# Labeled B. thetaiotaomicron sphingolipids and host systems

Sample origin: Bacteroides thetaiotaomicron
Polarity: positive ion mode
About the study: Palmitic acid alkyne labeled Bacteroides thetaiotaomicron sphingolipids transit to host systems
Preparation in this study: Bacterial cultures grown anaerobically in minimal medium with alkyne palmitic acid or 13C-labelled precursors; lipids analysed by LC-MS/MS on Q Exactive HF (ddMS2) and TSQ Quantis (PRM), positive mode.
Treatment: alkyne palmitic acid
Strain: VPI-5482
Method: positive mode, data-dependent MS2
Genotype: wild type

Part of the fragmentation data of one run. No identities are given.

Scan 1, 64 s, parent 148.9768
idx,Mass,int %
1,65.0386,23
2,107.9060,20
3,121.0283,100
4,121.0397,23
5,134.1555,13
6,143.9269,19

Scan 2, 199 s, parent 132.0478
idx,Mass,int %
1,72.0444,100
2,72.9299,5
3,72.9371,7
4,76.0042,4
5,90.9032,54
6,99.0035,5
7,107.9503,6
8,108.9139,7
9,113.9562,4
10,122.0191,10
11,125.9608,5
12,126.9616,4
13,132.0479,47

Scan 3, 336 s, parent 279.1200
idx,Mass,int %
1,55.9628,5
2,80.9478,100
3,81.0697,4
4,90.9766,17
5,149.0233,13
6,179.8921,6
7,189.9537,4
8,191.1042,16
9,237.9082,6
10,274.0978,5
11,279.1191,54

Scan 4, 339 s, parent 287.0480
idx,Mass,int %
1,244.0296,14
2,269.0371,37
3,287.0476,100

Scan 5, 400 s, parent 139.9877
idx,Mass,int %
1,57.9350,12
2,69.0446,4
3,74.0963,100
4,83.0847,5
5,93.9706,5
6,103.9939,5
7,114.0887,11
8,116.9717,65

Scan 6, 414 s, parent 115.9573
idx,Mass,int %
1,57.9351,6
2,74.0964,8
3,74.9308,100
4,74.9375,64
5,92.9480,34
6,110.9584,6

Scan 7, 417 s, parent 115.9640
idx,Mass,int %
1,57.9350,6
2,74.0963,8
3,74.9308,100
4,74.9375,64
5,92.9480,30
6,110.9586,5
7,115.9639,14

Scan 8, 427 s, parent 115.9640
idx,Mass,int %
1,57.9350,4
2,70.0652,4
3,74.9308,100
4,74.9375,45
5,92.9480,23
6,115.9640,12

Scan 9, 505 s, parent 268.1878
idx,Mass,int %
1,76.0013,8
2,108.9633,5
3,136.0617,7
4,155.1066,6
5,179.8875,6
6,194.0092,19
7,211.1188,7
8,236.1617,7
9,268.1875,100

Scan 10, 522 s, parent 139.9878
idx,Mass,int %
1,57.9351,22
2,68.9425,7
3,74.0963,100
4,114.0889,16
5,116.9718,92

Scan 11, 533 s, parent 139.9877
idx,Mass,int %
1,51.0005,4
2,57.9349,19
3,74.0963,72
4,76.0036,5
5,114.0890,8
6,116.9717,100

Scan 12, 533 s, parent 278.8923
idx,Mass,int %
1,80.9477,100
2,90.9766,12
3,149.0232,14
4,173.0596,33
5,229.1216,9
6,247.1323,18

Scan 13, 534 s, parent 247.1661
idx,Mass,int %
1,124.0868,100
2,148.0868,5
3,173.0595,100
4,174.0671,7
5,177.0912,4
6,205.0849,6
7,229.1218,24

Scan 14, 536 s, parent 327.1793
idx,Mass,int %
1,80.9478,72
2,89.0595,21
3,98.8815,18
4,98.9839,20
5,105.8626,18
6,122.8944,15
7,203.1062,63
8,205.1221,27
9,213.0898,16
10,231.1008,53
11,233.1161,26
12,249.1118,18
13,251.0022,16
14,263.1278,100
15,265.1425,26

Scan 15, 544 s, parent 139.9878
idx,Mass,int %
1,57.9350,21
2,61.9375,5
3,65.9469,4
4,69.0450,4
5,74.0964,89
6,114.0889,9
7,116.9718,100

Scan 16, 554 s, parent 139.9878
idx,Mass,int %
1,57.9350,21
2,74.0964,89
3,111.0266,4
4,114.0889,11
5,114.1472,4
6,116.9718,100
7,135.1091,5

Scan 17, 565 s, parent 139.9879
idx,Mass,int %
1,57.9350,15
2,74.0964,72
3,98.9613,5
4,114.0889,10
5,116.9719,100

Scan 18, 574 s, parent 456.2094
idx,Mass,int %
1,124.9374,33
2,142.9480,10
3,167.9795,100
4,185.9900,57
5,259.1638,4
6,395.1558,40
7,413.1661,32
8,456.2089,64

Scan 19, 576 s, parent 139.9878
idx,Mass,int %
1,57.9350,21
2,74.0963,100
3,80.9949,5
4,98.9614,5
5,114.0888,13
6,116.9718,88
7,120.1128,4
8,135.1142,4

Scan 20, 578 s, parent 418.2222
idx,Mass,int %
1,69.0336,10
2,105.0698,100
3,111.0440,5
4,121.0647,44
5,129.0546,8
6,147.0650,6

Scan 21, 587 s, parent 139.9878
idx,Mass,int %
1,57.9350,15
2,74.0964,100
3,76.0030,6
4,93.9425,4
5,114.0889,17
6,116.9718,89

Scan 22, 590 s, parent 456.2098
idx,Mass,int %
1,124.9375,6
2,167.9795,36
3,185.9898,5
4,395.1558,100
5,413.1665,4
6,456.2095,13

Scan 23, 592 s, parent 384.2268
idx,Mass,int %
1,120.9661,18
2,145.9978,8
3,155.1026,4
4,341.1843,100
5,356.1462,18

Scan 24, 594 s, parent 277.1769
idx,Mass,int %
1,51.0065,4
2,63.9091,3
3,80.9478,6
4,82.9450,4
5,147.0809,5
6,149.0231,12
7,161.0960,7
8,173.0961,6
9,179.8781,6
10,189.0911,26
11,199.0752,8
12,217.0853,25
13,227.0698,5
14,231.1010,6
15,249.1116,10
16,277.1768,100

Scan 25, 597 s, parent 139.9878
idx,Mass,int %
1,50.9966,4
2,57.9350,24
3,69.0445,4
4,74.0963,100
5,114.0888,7
6,116.9717,99
7,135.1106,4

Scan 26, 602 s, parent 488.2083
idx,Mass,int %
1,172.9522,8
2,210.9676,11
3,228.9781,16
4,309.1734,8
5,371.1284,8
6,389.1392,13
7,427.1546,15
8,445.1653,100
9,463.1750,9

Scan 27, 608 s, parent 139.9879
idx,Mass,int %
1,57.9335,5
2,57.9349,23
3,74.0964,92
4,114.0888,13
5,116.9718,100

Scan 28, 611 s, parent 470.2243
idx,Mass,int %
1,124.9373,33
2,142.9479,9
3,167.9794,100
4,176.9925,4
5,185.9900,57
6,271.2256,11
7,409.1715,47
8,427.1827,31
9,470.2243,70

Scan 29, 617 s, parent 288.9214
idx,Mass,int %
1,60.0445,18
2,90.9765,100
3,241.2712,5
4,253.2714,4
5,271.2817,24

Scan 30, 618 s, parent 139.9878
idx,Mass,int %
1,57.9349,26
2,69.0448,4
3,74.0963,90
4,75.9956,4
5,98.9613,7
6,111.9684,5
7,114.0889,8
8,116.9718,100

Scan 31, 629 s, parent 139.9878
idx,Mass,int %
1,57.9350,20
2,74.0963,94
3,98.9611,7
4,114.0889,12
5,116.9717,100
6,139.9878,7

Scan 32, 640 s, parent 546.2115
idx,Mass,int %
1,56.0073,4
2,142.0533,5
3,219.9658,7
4,229.9498,31
5,232.9492,12
6,247.9605,44
7,250.9593,23
8,257.9809,5
9,268.9709,6
10,275.9911,33
11,339.2502,4
12,411.9046,5
13,426.1684,100
14,444.1790,33
15,485.1578,88
16,494.3152,5
17,503.1674,13

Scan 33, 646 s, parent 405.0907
idx,Mass,int %
1,80.9478,6
2,91.0542,5
3,109.0647,6
4,155.0160,82
5,179.0134,4
6,194.0249,10
7,206.0244,7
8,212.0738,100
9,222.0555,8
10,405.0909,22

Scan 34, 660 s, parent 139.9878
idx,Mass,int %
1,57.9350,17
2,74.0963,100
3,76.0069,5
4,98.9613,7
5,114.0890,12
6,116.9718,96
7,118.9708,5

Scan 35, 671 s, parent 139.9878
idx,Mass,int %
1,57.9350,16
2,69.0448,4
3,74.0963,83
4,114.0889,11
5,116.9718,100

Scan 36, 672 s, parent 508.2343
idx,Mass,int %
1,54.9135,6
2,63.9872,5
3,75.0063,6
4,79.0193,5
5,102.0515,6
6,155.1053,7
7,161.9627,7
8,197.9840,29
9,211.1098,6
10,215.9943,14
11,254.0096,15
12,401.1762,15
13,419.1861,100
14,437.1971,95
15,462.2280,56

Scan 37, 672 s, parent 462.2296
idx,Mass,int %
1,120.9659,7
2,179.9729,4
3,197.9835,30
4,210.9675,5
5,215.9945,15
6,254.0096,7
7,299.2579,17
8,401.1755,13
9,419.1866,89
10,419.2158,17
11,437.1966,100
12,462.2274,13

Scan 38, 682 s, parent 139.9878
idx,Mass,int %
1,57.9349,27
2,69.0447,4
3,74.0963,98
4,98.9612,5
5,114.0888,9
6,116.9717,100
7,139.9875,4

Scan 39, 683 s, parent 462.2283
idx,Mass,int %
1,197.9836,35
2,215.9941,16
3,254.0095,8
4,290.2838,4
5,299.2568,6
6,401.1756,17
7,419.1864,97
8,419.2151,7
9,437.1966,100
10,462.2287,17

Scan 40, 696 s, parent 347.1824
idx,Mass,int %
1,80.9477,10
2,90.9766,4
3,96.0065,2
4,291.1197,13
5,347.1819,100

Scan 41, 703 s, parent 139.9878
idx,Mass,int %
1,57.9350,23
2,69.0448,4
3,74.0963,100
4,98.9613,6
5,114.0890,10
6,116.9718,96

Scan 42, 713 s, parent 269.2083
idx,Mass,int %
1,57.0701,3
2,70.0805,3
3,80.9477,26
4,82.0305,3
5,99.8915,3
6,122.0652,3
7,132.8417,3
8,135.1085,4
9,209.1070,8
10,209.1171,8
11,240.0023,3
12,269.2079,100

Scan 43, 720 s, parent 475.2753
idx,Mass,int %
1,104.0081,23
2,120.0031,14
3,129.9874,4
4,175.0451,9
5,177.0245,10
6,187.0453,27
7,201.0242,12
8,219.0349,37
9,445.2639,100
10,475.2743,18

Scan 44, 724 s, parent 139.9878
idx,Mass,int %
1,57.9350,16
2,74.0964,100
3,114.0889,15
4,116.9718,77

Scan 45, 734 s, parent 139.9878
idx,Mass,int %
1,57.9350,21
2,74.0964,100
3,98.9613,6
4,114.0887,15
5,116.9718,92
6,139.9871,5

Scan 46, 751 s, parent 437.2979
idx,Mass,int %
1,72.1056,3
2,93.8858,3
3,95.8905,4
4,112.0369,8
5,281.2088,4
6,340.3934,3
7,343.9284,4
8,349.1393,11
9,366.2602,66
10,381.1654,5
11,415.0331,3
12,437.2974,100

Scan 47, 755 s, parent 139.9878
idx,Mass,int %
1,57.9349,18
2,74.0963,100
3,114.0888,12
4,116.9717,67

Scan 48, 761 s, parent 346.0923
idx,Mass,int %
1,57.0701,71
2,85.0647,9
3,228.0472,100
4,262.0347,14

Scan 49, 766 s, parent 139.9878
idx,Mass,int %
1,57.9350,18
2,74.0964,100
3,98.9613,4
4,114.0890,13
5,116.9718,73

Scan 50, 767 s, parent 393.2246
idx,Mass,int %
1,305.1352,20
2,337.1609,6
3,361.1972,21
4,376.2583,100
5,393.2238,38

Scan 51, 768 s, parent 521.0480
idx,Mass,int %
1,228.0474,81
2,229.0551,20
3,260.0192,100
4,262.0349,42

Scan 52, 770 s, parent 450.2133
idx,Mass,int %
1,181.9734,64
2,195.9893,15
3,199.9840,100
4,213.9993,6
5,217.9940,5
6,223.9840,14
7,241.9940,5
8,450.2130,13

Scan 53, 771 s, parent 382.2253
idx,Mass,int %
1,72.9597,5
2,131.9967,14
3,150.0071,100
4,155.1084,5
5,168.0177,48
6,192.0186,5
7,340.2150,37
8,358.2256,62
9,376.2339,6

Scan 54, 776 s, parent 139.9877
idx,Mass,int %
1,57.9349,12
2,69.0445,4
3,74.0963,100
4,114.0890,12
5,116.9717,59

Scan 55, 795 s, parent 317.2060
idx,Mass,int %
1,62.9818,100
2,104.9922,11
3,317.2054,100

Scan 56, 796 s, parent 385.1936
idx,Mass,int %
1,62.9818,17
2,317.2054,100
3,324.3250,5

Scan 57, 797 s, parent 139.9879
idx,Mass,int %
1,57.9351,8
2,74.0963,100
3,114.0888,9
4,116.9718,57

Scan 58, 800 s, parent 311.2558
idx,Mass,int %
1,69.9286,5
2,81.0699,8
3,83.0854,7
4,95.0854,11
5,97.0647,6
6,97.1015,7
7,109.1010,7
8,113.0596,8
9,144.1348,5
10,149.0961,7
11,184.8884,9
12,203.7762,5
13,267.2140,5
14,284.3532,5
15,293.2657,11
16,311.2548,100

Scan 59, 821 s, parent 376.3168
idx,Mass,int %
1,57.0701,23
2,209.1281,31
3,210.1120,4
4,275.1754,7
5,292.2013,35
6,293.1851,75
7,302.1855,100
8,358.2481,19

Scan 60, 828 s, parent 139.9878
idx,Mass,int %
1,57.9349,11
2,74.0963,100
3,114.0889,8
4,116.9718,55

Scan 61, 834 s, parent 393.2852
idx,Mass,int %
1,124.9521,36
2,142.9626,21
3,376.2583,100

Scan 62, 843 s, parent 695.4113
idx,Mass,int %
1,68.9331,2
2,144.8539,2
3,156.8877,2
4,167.9796,6
5,179.9557,2
6,201.9719,3
7,301.1770,3
8,327.3082,5
9,328.3141,4
10,402.2094,2
11,417.2236,12
12,443.2393,29
13,473.2491,3
14,479.8752,3
15,503.7426,3
16,536.5311,4
17,544.7565,3
18,552.5376,3
19,553.5345,3
20,554.5414,30
21,639.3455,3
22,695.4097,100

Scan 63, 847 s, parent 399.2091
idx,Mass,int %
1,57.0702,5
2,62.9819,15
3,114.0786,4
4,331.2208,100
